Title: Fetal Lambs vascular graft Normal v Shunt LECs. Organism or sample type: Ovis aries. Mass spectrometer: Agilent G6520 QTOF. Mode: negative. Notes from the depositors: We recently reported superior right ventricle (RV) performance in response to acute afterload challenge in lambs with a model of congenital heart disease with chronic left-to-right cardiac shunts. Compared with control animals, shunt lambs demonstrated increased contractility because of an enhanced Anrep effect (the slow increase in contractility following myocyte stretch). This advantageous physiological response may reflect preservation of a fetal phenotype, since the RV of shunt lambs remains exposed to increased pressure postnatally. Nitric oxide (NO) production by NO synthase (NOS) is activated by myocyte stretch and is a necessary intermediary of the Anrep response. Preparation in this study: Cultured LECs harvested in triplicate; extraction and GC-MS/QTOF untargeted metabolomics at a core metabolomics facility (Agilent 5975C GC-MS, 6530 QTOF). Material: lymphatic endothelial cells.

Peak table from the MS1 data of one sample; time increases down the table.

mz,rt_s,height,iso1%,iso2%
305.214,1411,9.1e2,-,-
276.946,1412,1.6e3,-,-
265.032,1412,1.3e3,-,-
259.922,1412,1.1e3,-,-
252.906,1412,1.1e3,-,-
498.881,1412,1.1e3,-,-
760.764,1412,8.9e2,-,-
323.010,1412,8.3e2,-,-
201.023,1415,1.3e3,-,-
205.015,1415,1.1e3,-,-
415.872,1415,1.1e3,-,-
311.169,1415,9.6e2,-,-
462.904,1415,8.3e2,-,-
455.836,1416,1.2e3,-,-
300.990,1416,9.9e2,-,-
260.919,1416,8.4e2,-,-
372.873,1416,8.4e2,-,-
560.807,1416,8.0e2,-,-
432.892,1417,8.9e2,-,-
354.851,1417,8.7e2,-,-
209.007,1417,8.1e2,-,-
252.904,1418,1.2e3,-,-
1031.013,1418,1.1e3,-,-
442.858,1418,1.0e3,-,-
251.020,1418,9.6e2,-,-
520.845,1418,9.2e2,-,-
247.061,1418,8.1e2,-,-
257.925,1419,1.2e3,-,-
380.900,1419,8.8e2,-,-
997.008,1419,8.3e2,-,-
371.872,1420,8.9e2,-,-
166.021,1420,8.8e2,-,-
418.874,1420,8.5e2,-,-
439.872,1421,1.0e3,-,-
192.994,1422,1.6e3,-,-
264.033,1422,1.2e3,-,-
218.925,1422,1.0e3,-,-
325.187,1422,8.7e2,-,-
171.100,1422,8.2e2,-,-
201.024,1423,1.1e3,-,-
682.788,1423,9.8e2,54,-
305.220,1423,9.3e2,-,-
253.028,1424,1.1e3,-,-
424.837,1424,8.3e2,-,-
222.027,1425,1.3e3,-,-
657.791,1425,9.8e2,-,-
1031.990,1425,9.2e2,-,-
115.076,1425,9.0e2,-,-
98.952,1426,1.3e3,-,-
256.236,1427,1.1e3,-,-
430.840,1427,1.0e3,-,-
170.832,1427,1.0e3,-,-
406.864,1427,9.3e2,-,-
280.939,1428,1.0e3,-,-
477.844,1428,9.2e2,-,-
243.967,1428,8.3e2,-,-
214.912,1429,1.2e3,-,-
441.870,1429,8.7e2,-,-
460.903,1429,8.5e2,-,-
656.791,1430,1.6e3,-,-
498.875,1430,8.0e2,-,-
430.832,1431,1.0e3,-,-
318.890,1432,1.4e3,-,-
256.897,1432,1.1e3,-,-
197.037,1432,9.9e2,-,-
501.842,1432,8.2e2,-,-
415.865,1433,9.3e2,-,-
276.947,1434,1.5e3,-,-
517.850,1434,1.4e3,-,-
533.811,1435,1.2e3,-,-
354.854,1435,1.1e3,-,-
866.005,1435,9.0e2,61,36
282.252,1436,1.4e3,-,-
161.002,1437,8.2e2,-,-
433.289,1438,1.0e3,-,-
430.839,1438,1.0e3,-,-
199.170,1438,1.0e3,-,-
134.973,1438,9.6e2,-,-
596.809,1439,9.0e2,-,-
243.969,1439,8.4e2,-,-
300.991,1440,1.3e3,-,-
415.874,1440,1.1e3,-,-
396.216,1440,9.2e2,-,-
458.830,1441,1.4e3,-,-
205.013,1441,1.1e3,-,-
460.897,1441,1.0e3,-,-
280.938,1441,9.4e2,-,-
311.167,1441,9.3e2,-,-
294.889,1442,1.3e3,-,-
196.883,1442,1.2e3,-,-
251.017,1442,1.1e3,-,-
138.939,1442,1.1e3,-,-
380.907,1442,8.8e2,-,-
637.782,1442,8.4e2,-,-
462.902,1443,9.2e2,-,-
638.781,1444,1.6e3,-,-
477.836,1444,8.8e2,-,-
432.900,1444,8.6e2,-,-
318.894,1445,1.3e3,-,-
257.924,1447,1.6e3,-,-
490.803,1447,1.0e3,-,-
253.027,1448,1.3e3,-,-
163.004,1448,9.5e2,-,-
168.963,1448,9.4e2,-,-
201.025,1449,1.2e3,-,-
280.938,1449,1.1e3,-,-
596.803,1449,9.7e2,-,-
415.870,1450,1.2e3,-,-
233.044,1450,1.0e3,-,-
176.045,1451,1.5e3,-,-
177.039,1451,1.0e3,-,-
408.859,1452,1.3e3,29,-
205.010,1452,9.9e2,-,-
259.920,1452,9.9e2,-,-
353.857,1453,9.4e2,-,-
658.794,1453,8.4e2,-,-
520.844,1454,1.1e3,-,-
477.836,1454,8.8e2,-,-
517.849,1455,1.6e3,-,-
439.869,1455,1.4e3,-,-
430.835,1455,1.2e3,-,-
413.846,1455,1.1e3,-,-
580.815,1456,1.2e3,-,-
210.920,1456,8.2e2,-,-
198.956,1457,1.1e3,-,-
807.989,1458,1.1e3,-,-
137.936,1458,1.1e3,-,-
596.810,1458,9.0e2,-,-
499.848,1459,8.5e2,-,-
350.844,1460,8.9e2,-,-
173.076,1460,8.8e2,-,-
260.917,1460,8.1e2,-,-
233.041,1461,1.1e3,-,-
285.046,1461,9.2e2,-,-
399.865,1461,9.1e2,-,-
501.838,1463,8.3e2,-,-
436.865,1464,1.6e3,-,-
430.836,1464,1.5e3,-,-
372.870,1464,9.6e2,-,-
458.828,1465,1.2e3,-,-
553.820,1465,9.0e2,-,-
199.171,1465,9.0e2,-,-
280.235,1466,9.2e2,-,-
445.182,1467,8.7e2,-,-
196.883,1468,1.6e3,-,-
253.026,1468,1.2e3,-,-
209.005,1468,1.0e3,-,-
443.255,1468,9.8e2,-,-
460.902,1468,9.8e2,-,-
218.923,1469,1.4e3,-,-
371.865,1469,8.7e2,-,-
356.992,1469,8.4e2,-,-
410.854,1470,1.6e3,33,-
434.874,1470,1.4e3,-,-
442.860,1471,9.7e2,-,-
432.901,1471,8.5e2,-,-
458.905,1471,8.2e2,-,-
1031.987,1472,1.0e3,-,-
499.842,1472,9.5e2,-,-
350.837,1472,9.2e2,-,-
399.860,1472,9.2e2,-,-
498.872,1472,8.1e2,-,-
760.760,1472,8.1e2,-,-
312.900,1472,8.0e2,-,-
807.997,1473,1.3e3,-,-
208.072,1473,8.6e2,-,-
227.204,1473,8.5e2,-,-
256.900,1474,1.0e3,-,-
380.896,1475,9.3e2,-,-
248.971,1476,1.2e3,-,-
455.834,1476,1.1e3,-,-
220.922,1476,8.5e2,-,-
197.037,1476,8.2e2,-,-
198.959,1476,8.1e2,-,-
318.896,1477,1.1e3,-,-
138.938,1477,1.1e3,-,-
233.045,1477,1.1e3,-,-
413.851,1477,1.0e3,-,-
432.894,1477,8.2e2,-,-
353.855,1477,8.1e2,-,-
305.219,1478,9.3e2,-,-
560.805,1478,8.4e2,-,-
1033.986,1478,8.2e2,-,-
477.838,1479,9.4e2,-,-
222.027,1480,1.3e3,-,-
252.904,1481,1.2e3,-,-
251.017,1481,1.2e3,-,-
170.832,1481,1.0e3,-,-
158.919,1481,8.3e2,-,-
163.006,1481,8.1e2,-,-
171.139,1482,1.1e3,-,-
462.898,1482,1.0e3,-,-
596.805,1482,9.1e2,-,-
446.889,1482,8.4e2,-,-
260.920,1482,8.1e2,-,-
234.922,1483,1.5e3,-,-
460.898,1483,9.0e2,-,-
171.134,1484,1.2e3,-,-
282.251,1485,1.5e3,-,-
430.832,1485,1.5e3,-,-
399.865,1485,8.7e2,-,-
278.943,1486,1.5e3,-,-
256.898,1486,1.2e3,-,-
256.236,1486,1.1e3,-,-
291.199,1486,9.1e2,-,-
300.994,1487,1.0e3,-,-
520.848,1487,9.9e2,-,-
458.898,1487,9.6e2,-,-
380.899,1487,9.0e2,-,-
197.038,1487,8.7e2,-,-
956.974,1488,1.4e3,-,-
434.882,1488,1.1e3,-,-
682.789,1488,9.8e2,-,-
807.989,1489,1.3e3,-,-
501.842,1489,8.1e2,-,-
533.811,1490,1.2e3,-,-
318.893,1490,1.2e3,-,-
458.831,1491,1.6e3,-,-
416.874,1491,1.4e3,46,46
257.925,1491,1.3e3,-,-
433.293,1491,1.0e3,-,-
442.858,1491,9.7e2,-,-
432.897,1491,8.1e2,-,-
1031.978,1492,1.2e3,-,-
285.043,1492,9.5e2,-,-
311.168,1492,9.0e2,-,-
163.003,1492,8.2e2,-,-
312.898,1492,8.2e2,-,-
141.015,1493,1.5e3,-,-
413.854,1493,1.1e3,-,-
196.883,1494,1.5e3,-,-
170.830,1494,1.0e3,-,-
311.899,1494,9.0e2,-,-
233.044,1495,1.2e3,-,-
259.921,1495,1.2e3,-,-
171.137,1495,1.1e3,-,-
208.069,1495,8.0e2,-,-
276.941,1496,1.5e3,-,-
300.990,1496,1.2e3,-,-
490.800,1497,9.8e2,-,-
209.004,1497,9.6e2,-,-
380.905,1498,1.1e3,-,-
490.806,1498,8.7e2,-,-
350.837,1498,8.7e2,-,-
280.936,1499,1.1e3,-,-
233.040,1499,9.8e2,-,-
1176.231,1499,9.3e2,-,-
657.795,1500,8.3e2,-,-
198.955,1501,9.3e2,-,-
256.901,1502,1.0e3,-,-
354.852,1503,1.1e3,-,-
208.071,1503,1.1e3,-,-
305.215,1503,8.9e2,-,-
406.864,1504,1.2e3,-,-
1031.974,1505,1.1e3,-,-
1031.011,1506,9.7e2,-,-
399.860,1506,9.2e2,-,-
372.878,1506,8.5e2,-,-
460.904,1506,8.3e2,-,-
252.902,1507,1.2e3,-,-
205.013,1507,1.2e3,-,-
311.166,1507,8.4e2,-,-
516.807,1507,8.4e2,-,-
243.965,1508,1.1e3,-,-
300.994,1508,1.0e3,-,-
198.958,1509,9.1e2,-,-
260.922,1509,8.7e2,-,-
280.942,1511,1.2e3,-,-
442.863,1511,1.1e3,-,-
291.197,1511,8.2e2,-,-
256.895,1512,1.1e3,-,-
639.786,1512,8.4e2,-,-
196.886,1513,1.5e3,-,-
612.782,1513,9.9e2,-,-
257.923,1514,1.3e3,-,-
434.875,1514,1.1e3,-,-
199.170,1514,9.9e2,-,-
466.887,1514,9.1e2,-,-
134.972,1514,8.7e2,-,-
579.814,1515,1.6e3,-,-
291.987,1515,8.3e2,-,-
138.941,1515,8.2e2,-,-
434.881,1516,1.2e3,-,-
218.922,1516,1.1e3,-,-
353.857,1516,9.6e2,-,-
595.790,1516,8.2e2,-,-
430.833,1517,1.5e3,-,-
1031.981,1517,1.1e3,-,-
222.026,1518,1.5e3,-,-
318.892,1518,1.5e3,-,-
138.937,1518,8.8e2,-,-
250.018,1518,8.4e2,-,-
176.045,1519,1.5e3,-,-
285.049,1519,1.0e3,-,-
203.017,1519,8.5e2,-,-
248.971,1521,1.2e3,-,-
596.805,1521,8.5e2,52,-
399.864,1522,9.5e2,-,-
311.171,1522,9.3e2,-,-
285.044,1522,8.6e2,-,-
173.072,1522,8.5e2,-,-
253.022,1523,1.1e3,-,-
443.255,1523,1.0e3,-,-
260.917,1523,8.0e2,-,-
413.857,1525,1.4e3,-,-
233.043,1525,1.1e3,-,-
399.860,1525,8.5e2,-,-
325.185,1526,9.2e2,-,-
305.217,1526,9.2e2,-,-
302.993,1527,9.5e2,-,-
138.018,1527,8.4e2,-,-
222.023,1528,9.6e2,-,-
300.991,1529,1.2e3,-,-
371.868,1529,8.3e2,-,-
318.896,1530,1.1e3,-,-
251.015,1530,9.1e2,-,-
252.905,1531,1.1e3,-,-
168.962,1531,1.1e3,-,-
171.138,1531,1.1e3,-,-
380.903,1531,1.1e3,-,-
214.914,1531,9.7e2,-,-
291.200,1531,8.9e2,-,-
691.974,1532,1.2e3,-,-
433.292,1532,1.2e3,-,-
205.014,1532,9.3e2,-,-
498.876,1533,1.0e3,-,-
256.235,1533,8.9e2,-,-
250.019,1534,9.0e2,-,-
399.862,1534,8.4e2,-,-
553.814,1535,8.3e2,-,-
280.235,1536,8.3e2,-,-
177.040,1537,9.7e2,-,-
220.922,1537,9.6e2,-,-
311.166,1537,9.3e2,-,-
168.965,1537,8.7e2,-,-
137.936,1538,1.0e3,-,-
197.036,1539,9.0e2,-,-
171.137,1540,1.3e3,-,-
176.045,1541,1.5e3,-,-
256.897,1541,1.3e3,-,-
305.216,1541,9.4e2,-,-
134.972,1541,8.7e2,-,-
408.864,1542,1.2e3,-,-
201.024,1542,1.2e3,-,-
138.936,1542,1.2e3,-,-
460.899,1542,1.0e3,-,-
264.028,1542,9.9e2,-,-
252.902,1543,1.3e3,-,-
413.854,1543,1.3e3,-,-
457.834,1544,1.6e3,-,-
318.895,1544,1.2e3,-,-
172.830,1544,8.6e2,-,-
198.956,1544,8.4e2,-,-
218.923,1545,1.4e3,-,-
282.251,1545,1.3e3,-,-
596.812,1545,1.1e3,-,-
396.217,1545,9.3e2,-,-
354.851,1546,1.1e3,-,-
205.010,1546,9.6e2,-,-
517.845,1547,1.3e3,-,-
243.967,1547,8.6e2,-,-
294.889,1548,1.5e3,-,-
257.921,1548,1.3e3,-,-
638.784,1548,1.1e3,-,-
227.199,1548,9.5e2,-,-
436.865,1549,1.5e3,-,-
252.907,1549,1.1e3,-,-
323.011,1549,8.9e2,-,-
350.837,1550,9.2e2,-,-
579.808,1551,1.4e3,-,-
354.856,1552,1.0e3,-,-
161.004,1552,9.4e2,-,-
595.792,1552,8.0e2,-,-
445.187,1552,8.0e2,-,-
415.871,1554,1.4e3,-,-
372.870,1555,8.5e2,-,-
251.016,1556,9.0e2,-,-
657.791,1556,8.9e2,-,-
155.060,1556,8.2e2,-,-
439.870,1557,1.3e3,-,-
430.843,1557,1.2e3,-,-
305.217,1557,8.2e2,-,-
168.963,1558,9.8e2,-,-
443.254,1558,9.7e2,-,-
312.899,1558,8.7e2,-,-
256.899,1559,1.2e3,-,-
499.842,1559,1.0e3,-,-
311.901,1559,8.2e2,-,-
430.835,1561,1.6e3,-,-
264.033,1562,1.2e3,-,-
416.865,1562,1.1e3,-,-
325.185,1562,8.7e2,-,-
257.924,1563,1.3e3,-,-
430.896,1563,9.9e2,-,-
432.898,1563,9.8e2,-,-
253.026,1564,1.3e3,-,-
612.785,1564,1.1e3,-,-
460.900,1564,8.2e2,-,-
580.808,1566,1.1e3,-,-
209.006,1566,9.9e2,-,-
